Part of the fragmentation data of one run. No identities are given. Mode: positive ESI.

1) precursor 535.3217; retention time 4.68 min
173.0927[56]  202.1160[42]  229.9188[55]  252.1273[73]  333.1938[47]
393.2166[41]  419.2369[42]  479.2636[42]  519.3397[55]  533.3141[100]

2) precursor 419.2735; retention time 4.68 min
173.0591[15]  227.1483[21]  233.1209[16]  285.1809[13]  305.1556[16]
354.2221[15]  399.2284[24]  399.3360[14]  417.2432[18]  419.2760[100]

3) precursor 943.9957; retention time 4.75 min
137.0598[12]  161.0595[14]  205.0805[14]  233.0726[16]  283.1079[15]
306.0953[15]  351.1928[14]  396.0812[19]  645.1431[14]  943.9838[100]

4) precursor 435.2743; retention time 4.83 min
167.1032[12]  192.1147[14]  213.1624[15]  277.2051[15]  375.2476[16]
377.2198[15]  419.2441[14]  433.2220[22]  433.2573[47]  435.2755[100]

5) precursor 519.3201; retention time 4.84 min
186.9797[64]  279.0205[86]  279.1525[66]  296.0934[74]  305.1689[58]
404.2038[59]  421.2924[62]  471.1240[73]  517.2719[66]  517.3173[100]

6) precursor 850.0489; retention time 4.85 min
229.9305[8]  391.2058[6]  451.9597[7]  523.9517[9]  563.9698[8]
675.9942[10]  676.9900[8]  807.9948[100]  808.9984[10]  850.0498[41]

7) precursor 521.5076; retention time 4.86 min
167.0650[25]  207.0990[46]  213.1229[26]  236.0288[34]  303.2441[27]
335.1832[46]  454.9257[31]  503.3607[25]  519.2859[58]  519.3292[100]

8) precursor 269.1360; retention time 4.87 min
82.0727[25]  101.0592[15]  195.1017[14]  229.0560[25]  229.1159[24]
229.2206[19]  237.2150[19]  251.2406[14]  267.1642[16]  269.1375[100]

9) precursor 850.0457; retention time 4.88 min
224.1188[8]  391.9269[9]  397.0971[9]  431.9482[12]  563.9774[11]
655.9601[11]  675.9716[9]  808.0029[100]  809.0016[25]  850.0477[55]

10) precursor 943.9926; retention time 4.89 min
177.0504[100]  268.9654[84]  285.0692[64]  366.1971[63]  418.0522[65]
555.7002[72]  585.1696[66]  612.2130[62]  615.3410[64]  682.3019[80]

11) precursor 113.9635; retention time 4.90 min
113.0242[44]  113.9641[50]  114.0760[39]  114.0903[100]

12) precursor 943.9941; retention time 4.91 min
86.0984[10]  221.0580[15]  308.1953[9]  448.2722[9]  545.3208[8]
550.1954[8]  575.3314[11]  718.1204[8]  837.0720[8]  943.9828[100]

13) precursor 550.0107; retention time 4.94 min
145.0311[61]  216.9503[74]  251.1272[68]  323.1924[67]  350.9699[58]
431.9420[59]  476.2758[65]  527.4906[100]  538.9977[63]  547.3568[59]

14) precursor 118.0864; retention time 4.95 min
118.0878[100]  118.1213[14]

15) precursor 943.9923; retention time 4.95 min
215.1259[18]  347.0899[23]  408.0942[16]  450.0165[16]  465.2450[23]
548.1202[25]  553.2642[17]  570.8603[20]  941.9452[18]  943.9850[100]

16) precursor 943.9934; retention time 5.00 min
252.1214[9]  267.1027[15]  320.2522[10]  347.1782[10]  540.3601[9]
553.2624[11]  753.9647[11]  866.4067[10]  900.5999[12]  943.9852[100]

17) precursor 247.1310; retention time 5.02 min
124.0895[17]  224.9856[12]  231.0273[14]  247.1292[100]

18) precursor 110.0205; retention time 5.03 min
98.5127[100]

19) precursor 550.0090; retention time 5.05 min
133.9696[55]  348.9783[37]  359.2428[44]  360.2584[46]  369.2153[48]
387.2366[100]  390.2455[47]  511.3262[37]  547.3617[46]  548.3414[53]

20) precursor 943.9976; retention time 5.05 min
231.9131[62]  307.1042[47]  315.0624[100]  346.1754[59]  433.2304[55]
439.2456[39]  545.2703[36]  610.2829[56]  795.4145[45]  903.5387[47]

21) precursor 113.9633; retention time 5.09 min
90.9497[40]  93.9552[60]  113.9665[100]

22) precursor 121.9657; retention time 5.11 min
113.9585[10]  121.9663[100]

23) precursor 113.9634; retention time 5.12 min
105.9495[33]  113.9640[100]

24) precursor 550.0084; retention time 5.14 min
99.0418[63]  227.1248[37]  250.1937[43]  267.1547[36]  311.7396[36]
337.1014[33]  353.2208[42]  509.2493[48]  547.3178[63]  547.3629[100]

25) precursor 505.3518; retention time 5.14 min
147.1195[31]  161.0981[50]  243.1815[33]  317.1679[47]  320.1897[37]
365.1686[29]  369.0952[31]  485.2530[29]  503.2718[44]  503.3338[100]

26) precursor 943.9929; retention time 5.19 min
161.0947[11]  260.0912[10]  279.1554[14]  311.1162[10]  327.1673[11]
377.2411[12]  386.9946[10]  455.2755[15]  556.3587[13]  943.9825[100]

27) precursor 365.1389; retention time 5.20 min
169.0919[14]  194.1728[11]  208.1091[14]  232.0980[19]  261.1946[12]
305.1696[9]  307.1885[8]  319.1584[17]  363.2807[10]  365.1383[100]

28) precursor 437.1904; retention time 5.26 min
164.9482[16]  183.1004[16]  273.0604[11]  293.2227[12]  323.1070[11]
327.2155[11]  358.0708[12]  363.7347[13]  435.2587[18]  437.1875[100]

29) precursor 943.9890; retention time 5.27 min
183.1066[10]  269.0329[10]  369.1049[10]  451.3053[12]  587.1771[10]
734.0937[9]  738.9963[12]  843.3875[10]  941.5634[16]  943.9987[100]

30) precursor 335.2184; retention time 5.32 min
90.9448[21]  115.0748[26]  153.0934[23]  164.0801[26]  173.1262[17]
214.8699[20]  249.0735[30]  310.9491[21]  329.2062[21]  335.2171[100]

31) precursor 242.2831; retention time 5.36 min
135.1169[10]  177.9812[12]  242.2804[100]

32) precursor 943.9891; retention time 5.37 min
259.0620[10]  283.1541[14]  344.9588[15]  379.2017[16]  479.0821[15]
480.2281[10]  627.2846[10]  637.6714[16]  671.2106[12]  943.9934[100]

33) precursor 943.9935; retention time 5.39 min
231.0922[14]  256.1602[14]  331.1890[14]  351.1726[14]  369.1935[14]
485.3141[15]  498.2465[15]  831.1861[14]  870.9678[17]  943.9938[100]

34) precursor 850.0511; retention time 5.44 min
149.0978[7]  211.0074[7]  391.2114[14]  408.9918[7]  501.0456[8]
563.9741[11]  675.9810[22]  808.0027[100]  809.0092[30]  850.0604[43]

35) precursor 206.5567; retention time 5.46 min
105.0321[100]  150.9886[12]

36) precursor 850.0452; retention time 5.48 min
175.9882[13]  212.9293[11]  248.9191[12]  319.9369[13]  431.9384[11]
563.9752[11]  675.9903[33]  807.9926[100]  809.0069[15]  850.0467[48]

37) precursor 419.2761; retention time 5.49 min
119.0853[8]  168.0683[7]  184.0758[7]  215.1390[8]  258.1422[8]
337.1130[10]  383.1469[9]  401.2628[13]  417.2507[11]  419.2752[100]

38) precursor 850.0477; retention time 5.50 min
175.9939[9]  324.9279[7]  481.2334[7]  583.9899[7]  635.9805[8]
675.9805[9]  695.9932[7]  807.9969[100]  809.0193[12]  850.0425[49]

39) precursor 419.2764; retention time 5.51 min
99.0795[7]  190.0582[9]  217.0403[8]  239.0923[8]  275.1743[12]
336.1867[11]  378.2823[7]  401.2274[9]  417.2474[7]  419.2734[100]

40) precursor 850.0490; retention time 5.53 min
248.9105[11]  299.9248[7]  395.0067[7]  543.9643[8]  675.9681[12]
708.3586[7]  808.0048[100]  809.0154[16]  810.0070[7]  850.0452[40]

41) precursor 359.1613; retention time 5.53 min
121.0666[40]  140.1135[31]  163.0773[32]  201.1468[38]  293.2033[34]
323.1388[85]  341.1395[55]  343.1555[39]  357.2616[24]  359.1649[100]

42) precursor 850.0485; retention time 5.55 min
319.9355[12]  431.9526[8]  437.1855[8]  543.9634[14]  563.9819[14]
675.9911[10]  808.0087[100]  809.0031[23]  810.0225[7]  850.0456[51]

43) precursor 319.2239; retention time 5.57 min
101.0617[4]  107.0485[5]  123.0781[4]  161.0976[4]  226.2133[2]
234.1476[4]  296.9965[3]  300.1731[3]  307.0892[5]  319.2224[100]

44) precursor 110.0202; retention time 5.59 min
80.9393[51]  87.0025[66]  110.0218[100]

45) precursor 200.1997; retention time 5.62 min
155.9706[9]  200.1991[100]

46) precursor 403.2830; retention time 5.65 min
99.9815[10]  119.0851[14]  154.9879[8]  213.0527[9]  227.1187[8]
317.1519[9]  362.0943[11]  363.1880[8]  385.2656[32]  403.2837[100]

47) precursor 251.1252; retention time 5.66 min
134.0332[6]  192.9483[5]  209.0243[9]  229.9299[11]  251.1230[100]

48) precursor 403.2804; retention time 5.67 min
85.0260[9]  225.1058[7]  261.1871[9]  276.1582[6]  289.1437[8]
338.1526[7]  369.2926[12]  401.2682[13]  401.2960[6]  403.2827[100]

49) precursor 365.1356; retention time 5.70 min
141.0901[37]  149.1376[32]  175.1373[26]  199.1492[29]  200.0654[24]
305.2190[26]  306.1821[34]  318.1795[30]  363.2471[41]  365.1303[100]

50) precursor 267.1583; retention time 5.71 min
82.0733[22]  127.0756[22]  137.0949[25]  197.0797[25]  205.1955[21]
221.0740[27]  226.9977[25]  235.2018[24]  249.1377[22]  267.1555[100]

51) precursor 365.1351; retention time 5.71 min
109.1018[25]  207.0843[10]  208.9706[10]  232.0815[10]  269.1022[10]
291.1598[12]  327.2654[13]  345.2769[17]  363.2385[13]  365.1317[100]

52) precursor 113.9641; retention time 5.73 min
94.5014[67]  108.9558[25]  113.9646[100]

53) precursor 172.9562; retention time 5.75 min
112.0806[28]  128.1031[35]  130.9535[21]  131.9297[21]  149.9367[100]
150.0177[8]  150.9438[25]  167.9486[34]  168.9572[36]

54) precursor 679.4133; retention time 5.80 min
329.1321[11]  337.1021[17]  366.2313[12]  597.9354[12]  608.3464[10]
632.4055[11]  675.3707[12]  676.4061[16]  677.3629[12]  679.4172[100]

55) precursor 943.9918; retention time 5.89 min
111.0754[15]  160.1275[20]  203.0842[14]  270.1880[18]  294.2000[14]
350.2164[17]  361.1458[13]  438.2342[17]  680.1960[14]  943.9942[100]

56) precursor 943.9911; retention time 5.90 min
181.0875[17]  392.2286[14]  420.2336[14]  479.2562[13]  510.2390[15]
575.3488[13]  645.4167[16]  658.4274[13]  713.3648[13]  944.0027[100]

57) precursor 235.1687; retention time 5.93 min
179.1038[18]  235.1683[100]

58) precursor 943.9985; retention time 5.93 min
235.1334[97]  261.0417[75]  293.1647[75]  328.1165[73]  333.1727[100]
362.1873[80]  479.2255[77]  531.1963[74]  725.4579[80]  811.4733[85]

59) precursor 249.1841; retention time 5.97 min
133.0586[10]  137.0603[8]  166.1219[5]  185.1518[8]  193.0854[5]
193.1209[19]  226.9423[5]  249.1875[100]

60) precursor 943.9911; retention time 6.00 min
199.1012[20]  232.1440[14]  253.1564[20]  324.1524[19]  384.1985[15]
425.1666[19]  553.1821[18]  584.2742[14]  713.8761[16]  943.9941[100]

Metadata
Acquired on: maXis
Run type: blank
Project: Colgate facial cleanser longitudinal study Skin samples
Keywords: Facial cleanser, skin, temporal
MassIVE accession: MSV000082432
